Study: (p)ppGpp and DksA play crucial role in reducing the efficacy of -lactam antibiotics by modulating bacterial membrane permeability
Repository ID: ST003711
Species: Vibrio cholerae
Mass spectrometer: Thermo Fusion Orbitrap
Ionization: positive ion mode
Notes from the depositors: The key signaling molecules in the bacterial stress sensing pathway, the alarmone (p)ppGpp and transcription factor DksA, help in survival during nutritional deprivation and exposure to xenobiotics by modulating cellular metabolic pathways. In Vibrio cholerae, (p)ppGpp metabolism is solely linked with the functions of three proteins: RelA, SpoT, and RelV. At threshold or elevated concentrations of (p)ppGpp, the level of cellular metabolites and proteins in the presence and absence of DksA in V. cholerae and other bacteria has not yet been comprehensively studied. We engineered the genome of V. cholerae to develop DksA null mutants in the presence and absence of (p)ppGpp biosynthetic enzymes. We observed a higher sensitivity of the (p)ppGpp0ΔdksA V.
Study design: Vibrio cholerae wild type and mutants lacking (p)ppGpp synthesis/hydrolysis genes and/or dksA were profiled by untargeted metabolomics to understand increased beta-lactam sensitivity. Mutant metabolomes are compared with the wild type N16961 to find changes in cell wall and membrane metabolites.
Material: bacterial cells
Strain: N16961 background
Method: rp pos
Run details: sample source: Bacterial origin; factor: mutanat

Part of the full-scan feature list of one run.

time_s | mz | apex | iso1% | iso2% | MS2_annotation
557 | 171.1380 | 8.5e4 | 15 | - |
557 | 482.3242 | 6.5e4 | 26 | - |
559 | 409.1624 | 1.3e6 | - | - |
559 | 404.2070 | 1.1e6 | - | - | C22H30NO6+
559 | 387.1803 | 6.3e5 | - | - | C22H27O6+
559 | 195.1379 | 4.8e4 | - | - |
559 | 135.0805 | 3.9e4 | - | - |
563 | 274.2741 | 3.0e6 | - | - |
563 | 179.1066 | 4.7e4 | - | - |
565 | 235.1693 | 5.9e4 | - | - |
566 | 376.2596 | 5.6e7 | 22 | 2 | C21H34N3O3+
566 | 398.2416 | 1.6e7 | 22 | 3 |
566 | 393.2862 | 1.2e7 | 23 | 2 |
566 | 773.4937 | 1.1e7 | 48 | 12 |
566 | 768.5382 | 4.7e6 | 45 | 11 |
566 | 752.5148 | 1.8e6 | - | - |
566 | 290.2690 | 8.2e5 | - | - | C16H36NO3+
566 | 421.3173 | 7.7e5 | 20 | - |
566 | 449.3486 | 6.2e5 | 27 | - |
566 | 476.1842 | 4.6e5 | 24 | - |
566 | 444.2343 | 3.1e5 | 24 | 15 |
566 | 230.2479 | 2.5e5 | - | - |
566 | 414.2154 | 2.0e5 | 24 | - |
566 | 455.3017 | 1.9e5 | 29 | - |
566 | 796.5693 | 1.1e5 | 45 | - |
566 | 432.1790 | 9.2e4 | - | - |
566 | 463.3278 | 6.9e4 | - | - |
566 | 465.3073 | 6.9e4 | - | - |
566 | 316.2847 | 6.2e4 | - | - |
566 | 824.6007 | 5.0e4 | - | - |
566 | 466.2291 | 4.8e4 | - | - |
568 | 537.3283 | 3.9e5 | 30 | - |
568 | 672.4923 | 7.7e4 | 43 | - |
568 | 658.4767 | 5.2e4 | 42 | - |
568 | 225.1962 | 4.0e4 | - | - |
570 | 219.1591 | 1.2e5 | - | - | C11H23O4+
572 | 241.1410 | 3.5e5 | - | - | C11H22NaO4+
572 | 311.1852 | 2.3e5 | - | - |
572 | 333.1673 | 1.8e5 | - | - |
572 | 277.1800 | 1.5e5 | - | - | C17H25O3+
573 | 317.1723 | 3.8e5 | - | - | C17H26NaO4+
573 | 288.2898 | 2.2e5 | 14 | - |
573 | 425.1570 | 4.8e4 | - | - |
575 | 304.3000 | 7.1e7 | 22 | 2 | C21H38N [M]+
575 | 410.2206 | 2.1e5 | - | - |
575 | 449.1489 | 1.6e5 | - | - |
575 | 427.2472 | 1.4e5 | - | - |
575 | 583.2552 | 1.2e5 | 26 | - |
575 | 295.1905 | 1.0e5 | - | - | C17H27O4+
577 | 432.2026 | 2.0e5 | - | - |
577 | 434.1997 | 7.2e4 | - | - |
577 | 244.2635 | 5.9e4 | - | - |
580 | 432.2382 | 1.6e6 | - | - |
580 | 437.1936 | 1.4e6 | 26 | - |
580 | 415.2116 | 9.5e5 | - | - |
580 | 249.1849 | 2.0e5 | - | - | C16H25O2+
580 | 460.2693 | 1.8e5 | - | - |
580 | 290.2843 | 8.1e4 | - | - |
580 | 149.0961 | 7.6e4 | - | - |
582 | 195.1015 | 9.4e4 | - | - |
582 | 221.1536 | 4.1e4 | - | - |
584 | 302.3054 | 1.1e5 | - | - |
584 | 233.1538 | 7.8e4 | - | - |
584 | 244.2271 | 7.3e4 | - | - |
584 | 298.2433 | 6.0e4 | - | - |
584 | 412.3211 | 5.3e4 | - | - |
584 | 273.1097 | 4.9e4 | - | - |
584 | 185.1149 | 4.5e4 | - | - |
586 | 256.2999 | 4.1e5 | 15 | - | C17H38N [M]+
586 | 369.3113 | 3.3e5 | 23 | - | C21H41N2O3+
586 | 239.1618 | 2.8e5 | 13 | - |
586 | 318.3156 | 2.8e5 | - | - |
586 | 162.0761 | 2.5e5 | - | - | C6H12NO4+
586 | 293.1748 | 1.3e5 | - | - | C17H25O4+
586 | 315.1567 | 1.0e5 | - | - |
586 | 213.1097 | 9.5e4 | 12 | - |
586 | 272.2585 | 5.2e4 | - | - |
586 | 136.0733 | 4.8e4 | - | - |
587 | 512.5039 | 1.0e6 | 35 | 6 | C32H66NO3+
587 | 228.1958 | 9.8e4 | - | - | C13H26NO2+
587 | 760.4863 | 8.2e4 | 43 | - |
587 | 286.2741 | 5.3e4 | - | - |
589 | 414.2365 | 6.3e5 | - | - |
589 | 392.2545 | 6.3e5 | - | - | C21H34N3O4+
589 | 179.1431 | 9.3e4 | - | - |
589 | 316.3211 | 7.1e4 | 19 | - |
589 | 228.2686 | 6.6e4 | - | - |
591 | 343.2955 | 9.6e5 | 21 | - | Lauramidopropyl betaine, C19H38N2O3 [M+H]+
591 | 101.0033 | 7.1e4 | - | - |
591 | 319.0788 | 4.7e4 | - | - |
593 | 243.1357 | 5.4e4 | - | - |
593 | 221.1537 | 4.9e4 | - | - | C12H22NaO2+
593 | 716.7573 | 4.0e4 | - | - |
595 | 332.3314 | 7.3e7 | 24 | 3 | C23H42N [M]+
595 | 199.1693 | 4.1e5 | 15 | - | C12H23O2+
595 | 221.1512 | 3.2e5 | 13 | - | C12H22NaO2+
595 | 747.5168 | 2.2e5 | 41 | - | C40H76O10P+
595 | 181.1587 | 1.4e5 | - | - |
595 | 261.1461 | 7.9e4 | - | - |
596 | 716.5229 | 1.0e7 | - | - | PE 34:2, C39H74NO8P [M+H]+
596 | 738.5043 | 1.0e6 | 42 | 8 | C39H74NO8P [M+Na]+
596 | 769.4990 | 2.3e5 | - | - | C40H75O10P [M+Na]+
596 | 203.1430 | 2.0e5 | 18 | - | C14H19O+
596 | 225.1250 | 7.8e4 | - | - |
596 | 735.9976 | 6.0e4 | 54 | - |
598 | 251.1644 | 7.1e4 | - | - |
600 | 369.7497 | 1.0e5 | 57 | - |
600 | 584.4733 | 6.9e4 | 39 | - |
600 | 628.4993 | 5.7e4 | - | - |
600 | 369.2976 | 5.0e4 | - | - |
600 | 633.4549 | 4.0e4 | - | - |
602 | 235.1693 | 3.5e5 | 15 | - | C15H23O2+
602 | 277.1799 | 1.8e5 | - | - | C17H25O3+
602 | 326.3781 | 1.5e5 | - | - | C22H48N [M]+
602 | 457.3500 | 1.1e5 | 25 | - |
602 | 501.3762 | 1.0e5 | 25 | - |
602 | 385.7245 | 8.7e4 | 54 | - |
602 | 540.4470 | 8.2e4 | 28 | - |
602 | 545.4023 | 7.6e4 | 32 | - |
602 | 413.3239 | 7.4e4 | - | - |
602 | 442.2565 | 6.3e4 | - | - |
602 | 496.4208 | 6.1e4 | 34 | - |
602 | 589.4286 | 6.0e4 | - | - |
602 | 452.3946 | 5.2e4 | - | - |
602 | 479.3943 | 4.3e4 | - | - |
603 | 193.1587 | 2.4e5 | 13 | - | C13H21O+
603 | 377.7384 | 2.0e5 | 46 | - |
603 | 215.1407 | 7.6e4 | 16 | - |
603 | 330.3367 | 5.9e4 | - | - |
603 | 340.3574 | 4.4e4 | 29 | - |
605 | 717.5261 | 4.5e6 | - | - |
605 | 346.3469 | 2.0e5 | 24 | - | C24H44N+
605 | 424.2459 | 1.4e5 | 19 | - | LPE 14:1, C19H38NO7P [M+H]+
605 | 249.1850 | 8.1e4 | - | - |
605 | 510.4155 | 4.1e4 | - | - |
605 | 219.1744 | 3.9e4 | - | - |
607 | 284.3312 | 2.6e5 | 21 | - | C19H42N+
607 | 337.2350 | 1.3e5 | 18 | - |
607 | 298.3104 | 8.8e4 | 18 | - |
607 | 634.4442 | 7.5e4 | - | - |
607 | 332.2796 | 6.4e4 | - | - |
607 | 735.4957 | 6.3e4 | - | - |
607 | 288.2534 | 4.9e4 | - | - |
607 | 269.2114 | 4.8e4 | - | - |
609 | 200.2009 | 3.2e5 | - | - |
609 | 299.3057 | 5.5e4 | - | - |
609 | 281.1722 | 4.0e4 | - | - |
611 | 372.3473 | 7.1e5 | 23 | - |
611 | 304.2999 | 3.7e5 | 21 | - |
611 | 242.2842 | 3.0e5 | - | - | C16H36N+
611 | 394.3292 | 1.8e5 | 21 | - |
611 | 468.2720 | 5.5e4 | - | - |
612 | 267.1719 | 1.1e5 | - | - |
612 | 388.3421 | 4.0e4 | - | - |
614 | 301.1411 | 1.6e6 | 17 | - |
614 | 279.1591 | 1.3e6 | 18 | - |
614 | 360.3625 | 1.1e6 | 26 | - | C25H46N [M]+
614 | 149.0233 | 1.9e5 | - | - |
614 | 205.0859 | 1.3e5 | - | - | C12H13O3+
614 | 324.2169 | 4.2e4 | - | - |
616 | 162.0761 | 2.7e5 | - | - | C6H12NO4+
616 | 367.2819 | 2.1e5 | 22 | - |
616 | 74.0966 | 1.0e5 | - | - |
616 | 311.1263 | 5.7e4 | - | - |
616 | 345.2999 | 4.8e4 | - | - |
616 | 134.0812 | 4.5e4 | - | - |
616 | 362.3264 | 4.0e4 | - | - |
618 | 371.3269 | 9.2e5 | 21 | - | Myristamidopropyl betaine, C21H43N2O3 [M]+
618 | 272.2220 | 1.4e5 | - | - |
618 | 293.2085 | 5.8e4 | - | - |
618 | 271.2268 | 5.0e4 | - | - |
619 | 770.5026 | 1.1e5 | 40 | - |
619 | 270.2792 | 6.1e4 | - | - |
619 | 256.2999 | 4.7e4 | - | - |
619 | 228.1958 | 4.5e4 | - | - |
621 | 764.5435 | 1.8e5 | 46 | 21 | PG 34:2, C40H75O10P [M+NH4]+
621 | 271.1694 | 9.7e4 | - | - | C18H23O2+
621 | 321.1496 | 8.7e4 | 21 | - |
621 | 678.5069 | 8.5e4 | 42 | - | PE 31:0, C36H72NO8P [M+H]+
621 | 586.5407 | 6.6e4 | 39 | - |
623 | 426.2616 | 1.3e6 | 23 | 3 |
623 | 575.5034 | 3.0e5 | 43 | 5 |
623 | 448.2436 | 8.1e4 | - | - |
623 | 343.1315 | 6.9e4 | 17 | - |
623 | 285.2425 | 5.8e4 | - | - |
625 | 79.0214 | 1.2e5 | - | - |
625 | 427.3782 | 4.3e4 | 25 | - |
625 | 378.7468 | 4.2e4 | 51 | - |
625 | 680.4864 | 4.1e4 | 39 | - |
627 | 472.3633 | 4.2e5 | - | - | C26H50NO6+
627 | 529.3847 | 1.8e5 | 29 | - | C28H53N2O7+
627 | 740.5194 | 1.1e5 | - | - |
627 | 704.4862 | 8.2e4 | 42 | - |
627 | 662.4755 | 6.1e4 | 35 | - |
627 | 221.1900 | 4.2e4 | - | - |
628 | 315.1567 | 1.3e5 | - | - |
628 | 293.1748 | 1.1e5 | - | - |
628 | 312.3625 | 5.6e4 | - | - |
628 | 372.7168 | 4.4e4 | - | - |
630 | 270.3156 | 5.4e5 | - | - | C18H40N+
630 | 205.1587 | 2.8e5 | 15 | - | C14H21O+
630 | 328.3211 | 1.2e5 | - | - |
630 | 123.0805 | 5.8e4 | - | - |
630 | 284.3312 | 4.0e4 | - | - |
632 | 452.2774 | 4.2e6 | 24 | 3 | LPE 16:1, C21H42NO7P [M+H]+
632 | 384.3474 | 2.1e6 | 24 | 3 | C23H46NO3+
632 | 338.3418 | 6.8e5 | 23 | 2 | C22H44NO+
632 | 474.2592 | 2.4e5 | 24 | - | C21H42NO7P [M+Na]+
632 | 311.2582 | 1.3e5 | 17 | - | C19H35O3+
632 | 545.4162 | 5.9e4 | 32 | - |
632 | 789.6693 | 5.1e4 | - | - |
632 | 281.2476 | 5.0e4 | - | - |
632 | 316.3092 | 4.8e4 | 33 | - |
632 | 416.3737 | 4.1e4 | - | - |
634 | 406.3293 | 9.4e5 | 23 | 3 | C23H45NNaO3+
634 | 486.3790 | 2.9e5 | - | - | C27H52NO6+
634 | 321.2400 | 7.9e4 | - | - |
634 | 286.3105 | 7.8e4 | - | - |
635 | 543.4005 | 2.4e5 | - | - | C29H55N2O7+
635 | 591.4961 | 9.9e4 | 35 | 8 |
635 | 619.5275 | 8.1e4 | 37 | - |
635 | 741.5244 | 4.9e4 | 29 | - |
635 | 319.2243 | 4.7e4 | - | - |
635 | 685.4358 | 4.3e4 | 46 | - |
637 | 718.5375 | 2.0e6 | 43 | 10 | PE 34:1, C39H76NO8P [M+H]+
637 | 712.4888 | 6.4e5 | 42 | 9 | C37H72NO8P [M+Na]+
637 | 309.2037 | 3.3e5 | 16 | - |
637 | 287.2217 | 7.2e4 | - | - |
637 | 304.2483 | 6.1e4 | - | - |
637 | 369.2314 | 5.9e4 | 21 | 71 |
637 | 553.3896 | 4.4e4 | 35 | - |
637 | 663.4542 | 4.4e4 | - | - |
637 | 506.8665 | 4.0e4 | 60 | - |
637 | 531.4079 | 4.0e4 | 32 | - |
639 | 691.5104 | 4.6e6 | 24 | 4 |
639 | 284.2948 | 2.2e5 | 19 | - |
639 | 335.1653 | 1.4e5 | 16 | - |
639 | 293.2087 | 1.1e5 | - | - |
639 | 357.1472 | 9.6e4 | 18 | - |
639 | 505.2537 | 3.9e4 | - | - |
641 | 483.2720 | 5.2e4 | - | - |
643 | 455.3344 | 1.5e5 | 23 | - |
643 | 259.2057 | 7.7e4 | - | - |
643 | 272.2585 | 6.5e4 | - | - |
643 | 415.3420 | 5.7e4 | - | - |
643 | 450.3791 | 5.6e4 | - | - |
644 | 381.2977 | 1.0e6 | 22 | 2 |
644 | 341.3052 | 5.4e5 | 21 | - | C21H41O3+
644 | 359.3157 | 2.2e5 | 20 | - | MG 18:0, C21H42O4 [M+H]+
644 | 356.7419 | 6.9e4 | 52 | - |
644 | 228.2323 | 4.9e4 | - | - |
644 | 443.2681 | 4.3e4 | - | - |
646 | 690.5071 | 1.1e7 | - | - |
646 | 364.2612 | 2.0e5 | - | - |
648 | 399.3583 | 2.1e6 | 24 | - |
648 | 364.7307 | 1.6e5 | 45 | - |
648 | 299.2581 | 5.8e4 | 19 | - |
648 | 321.2401 | 4.3e4 | - | - |
648 | 371.2583 | 3.9e4 | - | - |
650 | 688.4916 | 4.3e6 | 42 | - |
650 | 710.4727 | 1.4e5 | 43 | - |
650 | 485.2900 | 5.0e4 | - | - |
651 | 363.7228 | 7.2e4 | 34 | - |
651 | 366.3731 | 5.9e4 | 28 | - |
651 | 283.2632 | 5.9e4 | - | - |
651 | 359.7471 | 4.0e4 | 54 | - |
653 | 664.4916 | 9.2e6 | 39 | 9 | PE 30:0, C35H70NO8P [M+H]+
653 | 351.7228 | 1.4e5 | 40 | - |
653 | 502.3739 | 7.8e4 | 32 | - |
653 | 419.2769 | 6.1e4 | - | - |
653 | 328.2847 | 5.1e4 | - | - |
653 | 696.4722 | 5.0e4 | 65 | - |
653 | 458.3476 | 4.8e4 | - | - |
653 | 727.4608 | 4.6e4 | 52 | - |
655 | 454.2929 | 4.6e5 | 23 | - | LPE 16:0, C21H44NO7P [M+H]+
655 | 686.4733 | 3.2e5 | 41 | - | C35H70NO8P [M+Na]+
655 | 590.4263 | 9.2e4 | 39 | - |
655 | 634.4527 | 8.9e4 | 36 | - |
655 | 546.4001 | 8.9e4 | 30 | - |
655 | 507.3292 | 8.3e4 | 30 | - |
655 | 595.3819 | 8.2e4 | 35 | - |
655 | 551.3553 | 8.2e4 | 31 | - |
655 | 463.3029 | 8.1e4 | 31 | - |
655 | 639.4082 | 7.4e4 | 35 | - |
655 | 678.4797 | 6.8e4 | - | - |
655 | 683.4337 | 5.8e4 | 45 | - |
655 | 766.5315 | 4.1e4 | 46 | - |
659 | 310.3105 | 1.1e5 | - | - |
659 | 739.5314 | 1.0e5 | - | - |
659 | 349.1809 | 8.1e4 | 23 | - |
659 | 702.5072 | 6.2e4 | 38 | - |
660 | 256.2635 | 1.9e5 | 19 | - |
660 | 428.3371 | 9.5e4 | 24 | - |
660 | 614.5721 | 5.7e4 | - | - |
660 | 584.5251 | 5.6e4 | 42 | - |
660 | 450.3188 | 5.2e4 | - | - |
662 | 556.4418 | 1.3e5 | - | - |
662 | 496.3397 | 1.2e5 | 26 | - |
662 | 600.4683 | 9.9e4 | 35 | - |
662 | 336.3262 | 7.8e4 | - | - |
664 | 381.2976 | 1.9e7 | 23 | 3 |
664 | 454.2930 | 1.0e7 | 23 | 3 | LPE 16:0, C21H44NO7P [M+H]+
664 | 359.3157 | 4.3e6 | 21 | 2 | MG 18:0, C21H42O4 [M+H]+
664 | 376.3423 | 3.7e6 | 22 | 2 | MG 18:0, C21H42O4 [M+NH4]+
664 | 739.6056 | 3.2e6 | 47 | 11 |
664 | 341.3051 | 1.4e6 | 20 | 2 | C21H41O3+
664 | 480.3084 | 7.3e5 | 24 | - | LPE 18:1, C23H46NO7P [M+H]+
664 | 443.2680 | 3.6e5 | 25 | - |
664 | 397.2715 | 2.8e5 | 22 | 7 |
664 | 476.2747 | 2.0e5 | - | - | C21H44NNaO7P+
664 | 427.2905 | 1.8e5 | 29 | 16 |
664 | 459.2403 | 1.4e5 | 24 | 37 |
664 | 557.4439 | 1.4e5 | 19 | - |
664 | 313.2737 | 7.2e4 | - | - |
664 | 404.3736 | 5.2e4 | - | - |
664 | 267.2682 | 4.4e4 | - | - |
666 | 537.3948 | 4.9e5 | 32 | 5 |
666 | 718.6317 | 2.7e5 | 40 | - |
666 | 416.3558 | 1.1e5 | 23 | - |
666 | 675.6759 | 1.1e5 | - | - |
666 | 589.4804 | 6.1e4 | - | - |
666 | 744.5540 | 4.6e4 | 42 | - |
666 | 352.3212 | 4.4e4 | - | - |
667 | 338.3418 | 6.5e6 | 24 | 3 | C22H44NO+
667 | 716.5225 | 3.4e6 | 43 | - | PE 34:2, C39H74NO8P [M+H]+
667 | 549.4877 | 1.0e6 | 38 | 7 | C35H65O4+
667 | 360.3238 | 6.6e5 | 24 | - |
667 | 743.4831 | 4.3e5 | 40 | 11 | C38H73O10P [M+Na]+
667 | 730.5378 | 3.9e5 | 44 | 14 | PE 35:2, C40H76NO8P [M+H]+
667 | 721.5011 | 3.8e5 | 40 | 9 | C38H73O10P [M+H]+
667 | 523.4721 | 2.9e5 | 39 | 7 | C33H63O4+
667 | 738.5278 | 2.5e5 | - | - | PG 32:1, C38H73O10P [M+NH4]+
667 | 284.2948 | 2.0e5 | 22 | - | C18H38NO+
667 | 704.5227 | 1.2e5 | 48 | 12 |
667 | 577.5197 | 9.6e4 | 42 | - |
667 | 695.4856 | 7.9e4 | 38 | - |
667 | 615.4959 | 6.5e4 | 51 | - |
667 | 712.5119 | 5.8e4 | 40 | - |
667 | 610.5403 | 5.4e4 | 46 | - |
667 | 292.2846 | 4.4e4 | - | - |
667 | 261.2213 | 4.1e4 | - | - |
669 | 385.2925 | 4.7e5 | 20 | - |
669 | 341.2663 | 3.8e5 | - | - |
669 | 363.3105 | 2.3e5 | 23 | - | C20H43O5+
669 | 380.3371 | 2.1e5 | - | - |
669 | 319.2844 | 1.6e5 | - | - |
669 | 717.4679 | 1.0e5 | 49 | 12 |
669 | 738.5048 | 9.6e4 | 42 | - |
669 | 605.4230 | 8.2e4 | 34 | - |
669 | 644.4942 | 6.9e4 | - | - |
669 | 649.4499 | 5.6e4 | - | - |
669 | 583.4418 | 3.9e4 | - | - |
671 | 429.3187 | 3.8e5 | 24 | - |
671 | 473.3449 | 2.7e5 | 28 | - |
671 | 424.3633 | 2.2e5 | - | - |
671 | 468.3895 | 2.2e5 | 26 | - |
671 | 494.5659 | 2.0e5 | 37 | 6 |
671 | 512.4158 | 1.9e5 | 26 | - |
671 | 517.3711 | 1.7e5 | 27 | - |
671 | 407.3370 | 1.3e5 | - | - |
671 | 561.3972 | 1.2e5 | 33 | - |
671 | 451.3630 | 1.0e5 | 22 | - |
671 | 584.5613 | 9.4e4 | 37 | - |
671 | 495.3893 | 7.0e4 | 30 | - |
671 | 539.4153 | 5.2e4 | - | - |
673 | 480.3086 | 5.9e6 | 26 | 4 | LPE 18:1, C23H46NO7P [M+H]+
673 | 636.4598 | 5.2e5 | 33 | 7 | PE 28:0, C33H66NO8P [M+H]+
673 | 660.4597 | 3.4e5 | 38 | 8 | PE 30:2, C35H66NO8P [M+H]+
673 | 532.4395 | 2.8e5 | 33 | 6 |
673 | 515.4129 | 2.2e5 | 35 | 6 |
673 | 502.2904 | 2.1e5 | - | - | LPE 18:1, C23H46NO7P [M+Na]+
676 | 540.5353 | 5.6e6 | 38 | 7 | C34H70NO3+
676 | 612.5926 | 1.1e5 | 38 | - | C38H78NO4+
678 | 409.3289 | 1.1e5 | 27 | - |
680 | 482.4052 | 1.9e5 | 25 | - | C25H56NO7+
680 | 487.3606 | 1.9e5 | 29 | - |
680 | 526.4315 | 1.9e5 | 31 | - | C27H60NO8+
680 | 443.3344 | 1.8e5 | 25 | - |
680 | 531.3869 | 1.6e5 | 24 | - |
680 | 570.4576 | 1.5e5 | 33 | - |
680 | 575.4129 | 1.2e5 | 31 | - |
680 | 438.3790 | 1.1e5 | 27 | - |
680 | 614.4841 | 9.4e4 | 32 | - |
680 | 619.4390 | 8.4e4 | 27 | - |
680 | 399.3082 | 7.7e4 | - | - |
680 | 658.5106 | 7.0e4 | 34 | - |
680 | 509.4050 | 6.7e4 | 34 | - |
680 | 393.2401 | 5.9e4 | - | - |
680 | 482.9538 | 5.5e4 | 63 | - |
680 | 663.4658 | 5.0e4 | - | - |
680 | 394.3529 | 4.8e4 | - | - |
680 | 553.4310 | 4.8e4 | 34 | - |
680 | 377.3262 | 4.8e4 | - | - |
682 | 465.3788 | 8.3e4 | 28 | - |
682 | 300.2898 | 7.7e4 | - | - |
682 | 421.3525 | 5.8e4 | 25 | - |
683 | 690.5072 | 1.9e7 | 41 | 10 |
683 | 427.3896 | 1.5e6 | 27 | 4 |
683 | 712.4887 | 5.7e5 | 41 | - |
683 | 485.2875 | 1.0e5 | 23 | - |
